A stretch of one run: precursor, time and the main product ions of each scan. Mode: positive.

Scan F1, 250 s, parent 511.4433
467.1995 [100] 468.2049 [66] 449.1603 [35]
336.0566 [21] 493.7104 [20] 405.0531 [20]
493.2244 [18] 229.0218 [17] 170.9951 [16]
495.0846 [16] 469.2414 [15] 423.1594 [14]
261.0219 [13] 332.9595 [13] 301.8048 [12]
335.8654 [11] 213.1156 [11] 494.1569 [10]

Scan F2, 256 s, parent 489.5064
177.0517 [100] 401.1663 [54] 295.1101 [50]
445.1795 [42] 239.0930 [38] 283.1200 [36]
339.0871 [32] 471.2880 [32] 215.0734 [29]
221.0380 [28] 145.0451 [24] 383.1535 [24]
189.0804 [23] 259.1404 [23] 446.2035 [21]
277.0259 [17] 232.9471 [16] 251.1671 [16]

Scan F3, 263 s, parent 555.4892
511.1625 [100] 259.0143 [28] 467.1912 [20]
512.2181 [20] 437.1467 [19] 305.0269 [15]
493.1147 [14] 261.0386 [13] 492.1853 [12]
217.0219 [10] 361.1047 [9] 450.1779 [9]
305.2429 [8] 327.1469 [8] 349.1028 [8]
494.3047 [7] 449.2599 [7] 331.0832 [7]

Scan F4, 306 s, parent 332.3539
180.0428 [100] 296.1118 [69] 314.1115 [26]
214.0187 [24] 297.1143 [12] 196.0168 [11]
181.0900 [9] 313.2381 [4] 148.0594 [4]
215.0436 [4] 198.0615 [4] 266.0525 [3]
149.0905 [3] 120.0579 [3] 314.9631 [3]
164.0374 [2]

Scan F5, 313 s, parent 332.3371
296.0899 [100] 297.0863 [20] 314.0808 [10]
214.0191 [5] 196.0534 [4] 180.0430 [4]

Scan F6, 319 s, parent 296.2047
183.9765 [100] 154.0598 [35] 277.1387 [20]
254.1203 [18] 278.0855 [17] 172.0460 [12]
247.0778 [9] 125.1455 [8] 231.0371 [7]
211.9608 [7] 197.9845 [7] 137.0704 [7]
212.9594 [6] 268.1699 [6] 155.0420 [6]
246.1205 [6] 207.9998 [6] 166.1059 [6]

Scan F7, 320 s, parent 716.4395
384.1189 [100] 354.0768 [74] 680.1735 [38]
698.0974 [31] 699.2234 [17] 558.0413 [16]
386.0825 [12] 695.9965 [10] 534.5267 [9]
589.0596 [9] 697.0975 [9] 352.0638 [9]
678.9860 [8] 597.9940 [8] 366.1083 [8]
590.1847 [7] 683.0374 [7] 383.1379 [7]

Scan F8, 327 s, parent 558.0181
556.2596 [100] 539.0985 [17] 540.1924 [13]
541.1475 [12] 470.0413 [7] 526.0998 [6]
538.0643 [4] 430.1101 [4] 524.0846 [4]
411.0515 [3] 514.0164 [3] 512.1227 [3]
536.9238 [3] 363.0906 [3] 521.0840 [3]
511.1394 [3] 495.0772 [3] 412.0221 [3]

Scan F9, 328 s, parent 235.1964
191.0514 [100] 215.0645 [30] 207.0715 [28]
189.0535 [27] 216.1096 [23] 157.0505 [17]
216.9444 [14] 137.0370 [12] 163.1784 [12]
123.0386 [12] 215.2536 [12] 219.9362 [11]
105.1410 [11] 201.9907 [10] 227.9906 [10]
201.1155 [10] 189.8042 [8] 192.9829 [7]

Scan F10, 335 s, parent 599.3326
555.1492 [100] 581.1867 [75] 553.0745 [57]
467.1395 [54] 508.0781 [52] 580.1537 [49]
582.2201 [45] 440.0037 [44] 454.0565 [41]
511.2573 [38] 405.0283 [35] 533.1274 [34]
566.0782 [34] 486.5533 [33] 590.4213 [32]
378.1098 [32] 536.0521 [30] 537.2922 [30]

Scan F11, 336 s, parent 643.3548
623.1721 [100] 624.0798 [86] 599.2404 [39]
354.1370 [32] 624.2971 [25] 493.2644 [24]
580.1917 [23] 625.0278 [23] 547.2407 [20]
622.8724 [19] 488.1720 [17] 600.2083 [15]
625.1843 [15] 609.0826 [14] 511.2425 [13]
626.1882 [13] 555.2236 [13] 641.2044 [13]

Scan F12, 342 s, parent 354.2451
193.9366 [100] 150.9456 [58] 336.0825 [36]
316.9921 [25] 178.9828 [22] 321.9015 [19]
236.1468 [19] 318.0458 [19] 334.0616 [18]
336.9101 [16] 335.0981 [16] 330.0531 [15]
253.9688 [14] 344.2094 [14] 308.0844 [13]
287.0222 [13] 298.9909 [12] 176.8658 [11]

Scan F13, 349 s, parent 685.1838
666.2487 [100] 354.1121 [43] 667.2726 [34]
666.4196 [21] 668.2877 [18] 623.1730 [16]
559.2649 [16] 643.3114 [16] 338.0986 [15]
599.2131 [15] 665.1934 [13] 648.0674 [11]
352.1234 [9] 625.2147 [9] 649.1494 [8]
605.1299 [7] 647.1356 [7] 622.2551 [6]

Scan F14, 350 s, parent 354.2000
336.1581 [100] 337.0692 [23] 236.0514 [21]
334.1061 [16] 150.9789 [14] 194.0338 [12]
335.1428 [11] 307.2338 [10] 308.0458 [10]
178.9243 [9] 330.1088 [8] 319.0833 [7]
335.3104 [7] 344.0895 [7] 331.9041 [6]
305.0786 [5] 302.9296 [5] 320.0973 [4]

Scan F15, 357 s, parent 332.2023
285.0917 [100] 286.1200 [25] 296.1434 [24]
214.0546 [22] 267.0562 [13] 216.0109 [13]
314.0984 [10] 287.1694 [6] 169.0453 [6]
268.0883 [5] 297.1220 [4] 313.3415 [4]
315.0239 [2] 225.0033 [2] 313.0977 [2]

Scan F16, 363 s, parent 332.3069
285.0767 [100] 286.1094 [31] 296.1159 [29]
214.0481 [25] 216.0021 [19] 313.8939 [15]
168.9968 [10] 313.2198 [9] 267.0379 [9]
314.1044 [7] 146.1005 [6] 268.1146 [5]
308.9449 [5] 297.0191 [4] 287.0660 [4]
215.0410 [4] 329.7431 [3] 298.1041 [3]

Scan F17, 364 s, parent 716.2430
354.1273 [100] 355.1541 [82] 679.1403 [40]
383.1153 [36] 382.0996 [21] 681.0872 [17]
356.1574 [15] 447.1407 [11] 384.1714 [10]
696.2296 [10] 446.1099 [9] 580.4915 [8]
580.9833 [7] 680.0622 [7] 696.9986 [6]
380.1706 [6] 697.2710 [6] 698.1014 [6]

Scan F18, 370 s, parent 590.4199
572.0302 [100] 528.0511 [41] 554.0161 [35]
510.0135 [34] 573.0242 [24] 554.9805 [23]
462.9721 [19] 574.0735 [16] 445.0068 [15]
529.0826 [13] 511.0108 [11] 446.0629 [7]
556.0677 [7] 530.1803 [6] 464.0662 [5]
466.0703 [4] 401.0515 [4] 547.1303 [4]

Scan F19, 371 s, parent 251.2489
221.0408 [100] 233.0256 [85] 207.0927 [18]
234.0166 [6] 191.0452 [4] 139.1185 [3]

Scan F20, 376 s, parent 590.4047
572.0330 [100] 510.0989 [43] 528.0740 [42]
554.0442 [32] 573.0205 [29] 555.0179 [16]
529.0590 [15] 511.0735 [15] 574.0229 [6]
488.0685 [5] 466.0969 [5] 556.0973 [5]
512.0428 [4] 547.0425 [4] 530.1160 [4]
542.0270 [4] 571.0593 [3] 480.0552 [3]

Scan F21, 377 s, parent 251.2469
233.0303 [100] 221.0397 [78] 207.0818 [23]
234.0158 [3] 191.0885 [3] 222.0877 [2]

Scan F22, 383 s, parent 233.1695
205.0386 [100] 177.0762 [64] 218.0284 [50]
191.0763 [28] 187.0325 [8] 147.0521 [7]
215.0025 [6] 161.0260 [6] 190.0394 [5]
157.0935 [5] 200.0439 [4] 163.0439 [4]
183.0565 [3] 174.9684 [3] 158.8967 [3]
133.1119 [2] 195.0098 [2] 161.1839 [2]

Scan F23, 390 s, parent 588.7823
332.9325 [100] 461.0515 [69] 331.9459 [61]
442.9912 [27] 462.0302 [20] 333.9469 [18]
444.0176 [9] 460.0051 [8] 571.0969 [6]
370.9709 [6] 572.0400 [6] 553.1131 [6]
442.0303 [4] 453.0417 [3] 342.9396 [3]
471.0629 [3] 527.1577 [3] 459.0170 [3]

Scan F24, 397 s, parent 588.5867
572.0388 [100] 460.9944 [89] 475.0231 [78]
554.0714 [71] 510.0896 [45] 527.1954 [42]
442.9826 [40] 462.0418 [38] 332.9233 [33]
569.1242 [31] 571.1369 [30] 570.1755 [24]
528.0885 [23] 475.9972 [21] 543.1631 [18]
444.0607 [17] 331.8869 [16] 541.9803 [15]

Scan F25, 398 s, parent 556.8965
540.0646 [100] 481.0828 [44] 496.0905 [42]
510.0678 [37] 555.1827 [29] 541.0278 [23]
538.0361 [19] 497.0561 [18] 444.0791 [18]
539.1134 [17] 522.0502 [17] 482.0717 [14]
528.0533 [13] 523.1047 [11] 511.0867 [10]
492.0612 [10] 478.0677 [9] 479.1250 [9]

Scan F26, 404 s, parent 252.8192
233.0509 [100] 191.0584 [67] 221.0231 [62]
217.0556 [34] 235.0359 [25] 223.0695 [22]
207.0983 [20] 215.1492 [15] 234.0164 [12]
205.0716 [8] 222.0713 [8] 163.1385 [8]
173.1089 [4] 224.0705 [4] 150.0711 [3]
234.2092 [2] 137.0891 [2] 193.0001 [2]

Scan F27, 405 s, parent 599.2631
473.0388 [100] 474.9596 [55] 599.2719 [28]
474.0718 [26] 302.1393 [17] 361.0607 [16]
582.1647 [12] 555.2548 [10] 580.2191 [10]
568.1567 [10] 443.0809 [9] 581.3275 [9]
463.0983 [8] 579.6639 [6] 563.0149 [6]
556.1647 [6] 550.1725 [5] 322.0374 [5]

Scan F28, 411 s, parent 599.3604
473.0316 [100] 581.1481 [71] 555.2900 [52]
513.2256 [45] 474.9384 [42] 473.9977 [41]
563.2281 [35] 582.1414 [34] 580.3602 [31]
401.1759 [31] 583.0925 [31] 483.1071 [29]
321.0982 [27] 534.2289 [27] 518.0649 [24]
290.0072 [23] 577.8436 [23] 580.1005 [22]

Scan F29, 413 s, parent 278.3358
247.0256 [100] 246.0193 [76] 228.0517 [66]
229.0725 [58] 204.0101 [56] 190.0787 [45]
177.0338 [44] 223.0398 [40] 175.1044 [33]
180.0666 [32] 121.1002 [32] 206.1399 [30]
156.9575 [30] 207.9686 [29] 217.1075 [29]
186.9556 [29] 109.0729 [28] 202.0984 [28]

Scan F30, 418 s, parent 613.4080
328.1381 [100] 595.2144 [38] 268.1565 [35]
280.0563 [28] 577.1718 [19] 310.1194 [18]
250.1077 [17] 329.1442 [17] 281.0487 [8]
576.8403 [8] 495.1768 [8] 596.1365 [8]
269.1111 [7] 299.1592 [7] 579.2444 [5]
180.0146 [5] 476.8548 [4] 234.2093 [4]

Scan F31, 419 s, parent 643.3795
599.1631 [100] 625.0927 [86] 624.0545 [74]
607.2130 [65] 606.3444 [57] 610.1829 [48]
623.2564 [47] 581.1840 [45] 624.2814 [44]
465.0416 [41] 605.0563 [39] 596.0197 [36]
358.1929 [34] 540.8959 [32] 626.1625 [32]
329.0754 [29] 619.0845 [28] 555.1766 [28]

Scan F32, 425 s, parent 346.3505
329.1003 [100] 202.0589 [74] 203.0442 [49]
158.0988 [10] 330.0867 [10] 329.8636 [9]
204.0245 [8] 185.0252 [7] 184.0013 [6]
156.0376 [6] 141.0656 [5] 220.0384 [3]
328.3357 [2] 280.9540 [2]

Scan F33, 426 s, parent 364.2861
346.1307 [100] 329.1239 [24] 202.0519 [13]
347.1327 [12] 203.0708 [6] 330.0784 [5]
345.1249 [3] 346.6544 [2]

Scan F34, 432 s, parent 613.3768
465.7233 [100] 595.2470 [53] 577.2380 [48]
466.1713 [43] 578.1885 [22] 328.1947 [19]
534.2137 [17] 596.1633 [11] 495.1854 [9]
513.2681 [8] 559.2302 [8] 292.1437 [6]
460.2076 [6] 450.7412 [6] 280.1494 [5]
560.2899 [5] 459.1922 [5] 514.3240 [4]

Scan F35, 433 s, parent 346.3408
201.9534 [100] 329.1915 [71] 202.0817 [33]
135.1115 [28] 330.1638 [28] 328.6928 [26]
145.0844 [22] 266.0219 [17] 342.9910 [15]
174.2095 [14] 125.1155 [12] 327.2062 [12]
158.0440 [11] 319.8962 [10] 205.1151 [9]
313.2411 [9] 229.2093 [8] 185.0529 [7]

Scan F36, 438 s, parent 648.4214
391.9337 [100] 392.9175 [30] 334.9131 [21]
364.9427 [17] 361.9203 [14] 280.9210 [8]
362.9260 [7] 310.9130 [6] 519.9883 [6]
333.9281 [6] 332.9666 [5] 391.0182 [5]
489.0306 [5] 319.9272 [5] 360.8393 [4]
213.8775 [4] 382.0165 [4] 322.0361 [4]

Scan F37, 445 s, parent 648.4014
391.9586 [100] 392.9060 [19] 334.9606 [17]
364.9803 [14] 333.9789 [10] 361.9329 [7]
310.9289 [6] 362.9551 [6] 360.8887 [5]
311.9195 [5] 335.9514 [4] 519.9598 [4]
489.0113 [4] 365.9655 [4] 280.8199 [3]
452.4160 [3] 429.2601 [2] 351.9836 [2]

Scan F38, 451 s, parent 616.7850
320.0940 [100] 465.6671 [17] 466.1367 [11]
290.1086 [10] 321.1250 [7] 467.2071 [4]
468.1260 [2]

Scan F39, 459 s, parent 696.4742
633.1922 [100] 651.1970 [50] 634.1631 [31]
666.1874 [18] 603.1710 [15] 665.2753 [9]
635.1890 [7] 659.2017 [6] 604.2135 [6]
466.7257 [5] 460.9365 [5] 546.2123 [5]
400.0359 [4] 513.8205 [4] 636.1888 [4]
366.1023 [4] 657.0573 [4] 503.1757 [4]

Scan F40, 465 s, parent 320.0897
290.0660 [100] 161.9892 [20] 291.0582 [12]
287.1139 [12] 190.0039 [12] 272.0800 [9]
288.1105 [8] 159.9753 [8] 161.0380 [5]
215.9926 [3] 289.0856 [3] 300.0510 [2]
187.9897 [2] 244.0807 [2]

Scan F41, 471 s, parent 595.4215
577.2285 [100] 328.2014 [66] 477.1739 [37]
459.1388 [32] 578.1947 [32] 310.1382 [19]
545.2248 [16] 559.2302 [13] 460.1122 [13]
280.1317 [13] 546.2131 [12] 343.1169 [9]
329.1575 [9] 445.1282 [8] 359.0004 [8]
541.1429 [6] 443.2032 [6] 478.1610 [5]

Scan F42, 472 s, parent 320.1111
290.0765 [100] 190.0124 [28] 161.9458 [18]
272.0370 [14] 291.0491 [11] 289.0961 [8]
229.9474 [3] 190.9738 [3] 163.0002 [3]
150.0604 [2]

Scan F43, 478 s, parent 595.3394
577.2642 [100] 578.2314 [21] 406.0556 [10]
559.2604 [9] 328.1617 [8] 459.1204 [8]
545.1836 [6] 535.1326 [5] 405.0667 [5]
477.1429 [4] 398.1475 [4] 576.1440 [4]
445.1539 [4] 534.1490 [4] 280.0597 [4]
309.9733 [4] 466.0128 [4] 511.1964 [4]

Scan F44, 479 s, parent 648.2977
391.9765 [100] 392.9435 [28] 334.9574 [25]
364.9868 [17] 361.9766 [13] 333.9548 [13]
350.1923 [9] 389.9799 [8] 617.1423 [8]
628.2263 [8] 488.9950 [7] 362.9680 [7]
629.1418 [6] 520.0265 [5] 335.9136 [5]
311.9456 [5] 520.9999 [5] 333.0440 [5]

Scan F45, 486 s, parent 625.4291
589.1332 [100] 279.1114 [77] 590.1385 [19]
280.0958 [16] 311.1198 [15] 607.2064 [12]
507.0728 [8] 354.0938 [7] 223.1694 [7]
542.1979 [6] 329.1078 [5] 580.2075 [5]
340.0912 [4] 543.1786 [4] 606.1499 [3]
571.2335 [3] 579.1376 [3] 591.0891 [3]

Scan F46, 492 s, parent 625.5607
589.1011 [100] 279.0967 [30] 590.1379 [20]
607.2184 [13] 280.0812 [11] 489.1201 [8]
608.1711 [7] 513.1999 [7] 222.9980 [6]
329.1037 [6] 508.1509 [6] 607.0304 [6]
578.2434 [5] 507.2289 [5] 311.0777 [4]
588.3152 [4] 437.0735 [4] 564.7135 [4]

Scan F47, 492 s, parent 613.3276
328.1091 [100] 595.1801 [25] 329.1495 [13]
577.2104 [12] 495.1147 [10] 459.1448 [7]
403.1417 [6] 596.1937 [6] 578.2708 [5]
477.1877 [4] 566.0670 [3] 527.1829 [3]
559.1499 [2] 545.1199 [2] 594.0231 [2]
580.1739 [2] 475.0218 [2] 577.3586 [2]

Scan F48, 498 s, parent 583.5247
298.1434 [100] 299.1586 [16] 547.1548 [14]
565.2093 [12] 429.1942 [6] 268.0887 [5]
447.2062 [4] 316.1537 [4] 465.1456 [4]
564.7432 [4] 280.0526 [4] 430.1160 [3]
566.2205 [3] 250.1883 [3] 346.9745 [3]
548.2341 [3] 413.0707 [2] 449.2731 [2]

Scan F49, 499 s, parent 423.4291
351.1374 [100] 295.0754 [78] 369.0862 [55]
223.0942 [49] 405.2662 [47] 251.1195 [35]
241.0431 [29] 352.1423 [28] 393.1511 [27]
189.0725 [24] 267.9595 [24] 325.1201 [23]
407.3045 [19] 283.1048 [19] 353.1408 [19]
406.1862 [18] 369.2786 [18] 285.1184 [18]

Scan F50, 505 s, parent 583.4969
296.1203 [100] 298.1200 [52] 297.0987 [15]
314.0999 [15] 546.0786 [10] 547.1498 [10]
565.1367 [8] 299.1289 [7] 564.1426 [6]
251.0861 [5] 465.1376 [5] 548.1366 [5]
269.0298 [5] 566.2063 [4] 447.1403 [4]
184.0506 [4] 316.1093 [3] 550.2015 [3]

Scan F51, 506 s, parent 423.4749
405.2147 [100] 406.2504 [33] 251.1214 [24]
404.2312 [16] 335.1682 [15] 387.2414 [15]
195.1451 [15] 353.1553 [14] 377.1983 [11]
407.1763 [10] 309.1819 [10] 369.0804 [9]
227.0733 [9] 269.1320 [9] 179.1392 [9]
173.0232 [8] 191.0688 [7] 277.1458 [7]

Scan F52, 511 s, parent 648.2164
391.9335 [100] 368.1310 [65] 350.1104 [27]
334.9455 [20] 364.9330 [19] 392.9034 [18]
629.1412 [16] 488.1406 [11] 333.9529 [10]
369.0434 [10] 617.1281 [10] 489.0705 [9]
610.1724 [9] 362.9141 [8] 349.1476 [8]
646.3437 [8] 310.9771 [7] 332.9551 [7]

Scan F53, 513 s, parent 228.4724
181.1525 [100] 209.0923 [86] 182.9564 [70]
191.0088 [41] 150.9908 [37] 135.0645 [32]
183.1057 [18] 208.0220 [15] 109.0840 [13]
126.0762 [12] 187.0523 [10]

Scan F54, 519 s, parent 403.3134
359.1447 [100] 360.1239 [23] 291.0590 [19]
385.1444 [13] 273.0269 [9] 247.0723 [5]
341.1335 [4] 245.0294 [4] 292.0082 [2]
361.1992 [2] 386.1689 [2]

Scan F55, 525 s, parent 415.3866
119.1154 [100] 295.0786 [37] 397.1673 [21]
133.0291 [20] 277.0904 [15] 120.0996 [14]
279.0815 [14] 259.0723 [12] 127.0230 [10]
247.0630 [9] 151.0209 [5] 398.0885 [5]
338.8041 [4] 117.1336 [3] 145.0110 [3]
251.0544 [2] 128.9740 [2]

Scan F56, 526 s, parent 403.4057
359.1436 [100] 291.0129 [39] 360.1358 [20]
385.0906 [17] 273.0289 [14] 247.0422 [9]
245.0358 [5] 274.0387 [4] 292.0460 [4]
386.1943 [4] 288.9323 [2] 341.0967 [2]

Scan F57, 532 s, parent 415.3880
119.1049 [100] 295.0706 [28] 133.0651 [22]
396.1986 [10] 247.0286 [9] 127.0191 [9]
277.1041 [9] 397.1489 [8] 279.0662 [6]
396.3469 [5] 397.2954 [4] 399.2104 [4]
396.8997 [4] 404.6990 [4] 380.9487 [4]
354.2090 [4] 355.0529 [4] 368.9655 [4]

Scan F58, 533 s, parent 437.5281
419.2054 [100] 303.1210 [69] 418.2182 [39]
420.2125 [30] 421.1971 [29] 283.1273 [28]
377.1354 [23] 393.0682 [23] 249.0877 [23]
297.1966 [21] 374.1990 [21] 265.1501 [21]
401.2549 [20] 235.1550 [19] 391.2420 [18]
322.2074 [18] 267.0980 [18] 375.1780 [18]

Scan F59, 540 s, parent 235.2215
217.0361 [100] 191.0230 [88] 189.0454 [85]
159.0333 [30] 193.1125 [27] 207.0268 [27]
163.0796 [26] 173.0199 [24] 176.0615 [15]
131.0761 [14] 220.0640 [14] 164.9584 [13]
125.0533 [12] 179.0840 [12] 191.9976 [11]
123.0217 [9] 128.0216 [9] 205.0841 [7]

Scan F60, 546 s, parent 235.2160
189.0514 [100] 217.0795 [96] 191.0650 [59]
193.0597 [39] 173.0573 [35] 131.0682 [21]
159.0092 [18] 176.1068 [13] 148.9755 [11]
163.0714 [11] 135.0708 [10] 121.0498 [10]
192.0007 [10] 220.0006 [8] 137.0988 [7]
174.9664 [7] 174.0247 [6] 158.0590 [5]

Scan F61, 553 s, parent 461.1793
443.2804 [100] 441.2514 [36] 425.2959 [34]
444.2977 [34] 445.2313 [19] 426.2912 [13]
207.0858 [12] 442.2585 [11] 285.2069 [10]
407.3803 [6] 424.2389 [6] 415.1057 [5]
383.2614 [5] 189.0836 [5] 423.2036 [4]
255.2324 [4] 283.1397 [4] 279.9980 [4]

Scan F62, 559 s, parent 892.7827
730.2928 [100] 874.3765 [43] 856.3810 [25]
756.2972 [20] 774.3030 [17] 838.3702 [16]
731.3328 [13] 738.3144 [9] 820.4167 [8]
875.1223 [7] 875.3422 [6] 857.4619 [6]
328.1655 [6] 612.2083 [6] 873.7964 [5]
839.3477 [4] 874.7775 [4] 575.2916 [3]

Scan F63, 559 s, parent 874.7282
730.3019 [100] 856.4424 [21] 731.2723 [19]
756.3376 [13] 774.3167 [10] 838.4247 [9]
738.2715 [7] 857.4869 [6] 712.2350 [6]
757.3408 [5] 775.3200 [4] 820.3163 [4]
328.1081 [4] 839.3810 [3] 575.2349 [3]

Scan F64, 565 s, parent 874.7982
549.2424 [100] 856.3604 [67] 842.4332 [36]
838.3948 [26] 550.2431 [25] 756.2788 [24]
857.4003 [22] 628.1713 [21] 843.4155 [19]
738.2748 [14] 575.2035 [12] 757.3173 [11]
581.1892 [11] 839.4092 [9] 421.2330 [9]
774.3032 [8] 740.3697 [7] 709.2737 [7]

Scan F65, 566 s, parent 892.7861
730.3221 [100] 874.3720 [60] 856.3474 [36]
756.3227 [25] 838.3527 [22] 774.3120 [22]
872.2427 [20] 328.1517 [14] 873.2227 [14]
771.9743 [9] 854.3599 [9] 432.2973 [8]
819.8495 [8] 872.4194 [7] 728.2838 [7]
828.2160 [7] 843.3228 [6] 874.7817 [6]

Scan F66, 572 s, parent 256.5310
237.2183 [100] 238.1911 [37] 219.2444 [36]
199.1501 [25] 197.2406 [13] 220.1518 [12]
121.9282 [11] 167.1157 [10] 163.1510 [9]
153.1757 [9] 123.0845 [9] 143.0834 [9]
162.9589 [8] 127.0220 [8] 185.1785 [8]
181.2083 [6] 109.0027 [6] 169.0217 [5]

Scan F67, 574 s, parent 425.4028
407.2619 [100] 229.1422 [64] 423.1551 [44]
405.2331 [40] 408.1902 [30] 406.2521 [28]
171.1376 [25] 228.1519 [20] 389.2566 [18]
227.1566 [18] 307.1889 [13] 169.1022 [13]
225.1426 [13] 199.0838 [11] 337.0919 [11]
267.0891 [10] 211.1359 [10] 335.1956 [10]

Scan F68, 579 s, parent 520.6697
184.0358 [100] 502.3193 [82] 503.2654 [21]
185.0161 [5] 506.9914 [4] 504.3459 [2]

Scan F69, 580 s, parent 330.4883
312.2070 [100] 294.2227 [94] 295.2894 [34]
268.2592 [19] 306.8256 [10] 192.0621 [10]
311.0532 [8] 313.1649 [7] 326.9907 [7]
254.2410 [6] 215.1148 [6] 283.1471 [6]
245.1467 [6] 294.9585 [5] 147.0839 [5]
157.1466 [5] 149.0529 [4] 120.0846 [4]

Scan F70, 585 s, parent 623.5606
423.1905 [100] 569.2048 [80] 551.1589 [67]
369.1006 [44] 477.1837 [43] 495.2305 [42]
424.1249 [21] 570.2108 [18] 441.1572 [15]
529.6141 [11] 370.1172 [11] 552.1809 [11]
478.2241 [8] 295.1110 [8] 351.1274 [7]
606.7723 [6] 414.2720 [6] 424.3067 [5]

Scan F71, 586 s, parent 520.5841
184.0383 [100] 502.2754 [78] 506.9887 [27]
503.2104 [13] 185.0161 [9] 507.9891 [7]
505.0043 [5] 331.2048 [4] 503.3739 [4]
463.1128 [3] 461.1954 [3] 480.0121 [2]
274.0844 [2] 504.1085 [2] 512.6782 [2]
464.0971 [2]

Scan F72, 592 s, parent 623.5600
423.1944 [100] 551.2225 [46] 569.1884 [45]
349.1251 [25] 293.1321 [25] 495.2301 [23]
604.2454 [23] 477.1560 [21] 369.1339 [20]
605.2957 [18] 552.1112 [16] 441.1578 [13]
576.2350 [13] 570.1833 [13] 560.0701 [12]
621.3975 [12] 469.1460 [12] 590.1433 [12]

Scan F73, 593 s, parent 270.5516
251.0871 [100] 250.0401 [28] 213.0692 [27]
229.1483 [27] 253.1143 [26] 187.1407 [21]
249.8345 [20] 252.1031 [16] 196.8969 [16]
233.2322 [15] 149.1158 [14] 240.2934 [13]
207.1469 [13] 151.0715 [10] 209.9347 [10]
233.0484 [10] 171.0844 [9] 259.1468 [9]

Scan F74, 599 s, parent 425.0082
229.1401 [100] 407.2650 [81] 171.1152 [34]
408.2916 [28] 389.2854 [26] 169.0973 [25]
267.1435 [23] 230.1446 [21] 227.1377 [21]
209.1077 [18] 244.0927 [14] 337.1195 [12]
211.1094 [12] 405.2581 [11] 265.0990 [11]
283.1036 [10] 123.0760 [9] 319.2053 [9]

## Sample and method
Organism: Fungi
Acquired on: amaZon X
Study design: Crude extracts of many fungal strains isolated from plant root endosphere were profiled by UPLC-ESI-MS/MS for chemotaxonomy. Each run is a different strain in pure culture.
Preparation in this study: Crude extracts of fungal strains in pure culture analysed by UPLC-ESI-MS/MS on an amaZon X ion trap.
Material: crude extract of pure fungal culture
Setting: root endosphere isolate
Method: UPLC-ESI-MS/MS, amaZon X
Title: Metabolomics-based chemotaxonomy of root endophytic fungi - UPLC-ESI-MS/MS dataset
